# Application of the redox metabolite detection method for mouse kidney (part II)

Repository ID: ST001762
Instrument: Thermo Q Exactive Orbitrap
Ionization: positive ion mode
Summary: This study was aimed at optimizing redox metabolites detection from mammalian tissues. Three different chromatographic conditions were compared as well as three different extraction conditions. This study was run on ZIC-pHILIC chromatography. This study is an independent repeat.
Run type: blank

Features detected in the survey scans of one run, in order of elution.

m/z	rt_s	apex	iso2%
493.408	504	2.4e4	-
195.088	504	2.2e4	-
150.027	506	3.0e4	-
125.038	506	2.8e4	-
252.144	506	2.5e4	-
227.200	506	1.9e4	-
137.096	507	2.5e4	-
125.107	507	2.4e4	-
126.052	507	2.4e4	-
147.162	507	2.1e4	-
414.850	509	2.8e4	-
224.128	509	2.7e4	-
492.454	509	2.6e4	-
157.086	509	2.5e4	-
478.826	509	2.3e4	-
164.930	509	1.8e4	-
260.149	510	3.3e4	-
256.165	510	2.8e4	-
242.175	510	2.6e4	-
142.948	510	2.4e4	-
136.076	510	2.1e4	-
221.153	512	2.9e4	-
217.107	512	2.0e4	-
208.169	515	2.9e4	-
238.199	515	2.2e4	-
240.918	516	2.4e4	-
476.198	518	2.8e4	-
121.065	518	2.8e4	-
518.900	518	2.8e4	-
198.001	518	2.2e4	-
193.122	519	3.1e4	-
131.085	519	2.8e4	-
405.299	519	2.6e4	-
224.185	519	2.6e4	-
126.066	521	2.8e4	-
600.519	521	2.4e4	-
122.060	521	2.4e4	-
182.009	521	2.1e4	-
123.964	521	2.1e4	-
283.165	522	2.6e4	-
526.843	522	2.4e4	-
195.138	522	2.3e4	-
117.066	522	2.3e4	-
362.210	524	3.0e4	-
324.907	525	2.6e4	-
686.200	525	2.5e4	-
550.217	525	2.5e4	-
202.144	525	2.4e4	-
431.384	525	2.3e4	-
124.112	525	2.3e4	-
289.273	525	2.0e4	-
292.907	527	2.4e4	-
121.958	527	2.1e4	-
124.041	528	2.8e4	-
448.349	528	2.5e4	-
426.884	528	2.0e4	-
147.984	530	2.5e4	-
243.206	530	2.5e4	-
218.139	530	2.4e4	-
394.352	531	3.4e4	-
274.893	531	3.1e4	-
137.096	531	2.1e4	-
159.157	533	3.2e4	-
213.185	533	2.8e4	-
359.196	533	2.4e4	-
251.046	533	2.3e4	-
420.892	533	2.1e4	-
224.164	533	2.1e4	-
371.101	534	3.3e4	-
157.086	534	2.8e4	-
137.984	534	2.8e4	-
191.128	534	2.7e4	-
142.948	534	2.7e4	-
111.117	534	2.6e4	-
332.162	534	2.4e4	-
444.851	534	2.4e4	-
326.146	534	2.4e4	-
506.853	534	2.0e4	-
380.874	536	2.8e4	-
173.153	536	2.8e4	-
332.279	536	2.8e4	-
132.077	536	2.6e4	-
441.297	536	2.4e4	-
539.163	536	2.4e4	-
504.861	536	2.2e4	-
363.924	536	2.1e4	-
388.342	536	2.0e4	-
309.227	536	2.0e4	-
217.107	536	2.0e4	-
314.146	537	3.3e4	-
193.159	537	2.5e4	-
162.076	537	2.1e4	-
418.859	539	2.3e4	-
121.101	539	2.3e4	-
314.886	540	2.6e4	-
195.088	540	2.3e4	-
242.211	540	1.8e4	-
573.491	542	3.0e4	-
75.093	542	3.0e4	-
258.110	542	3.0e4	-
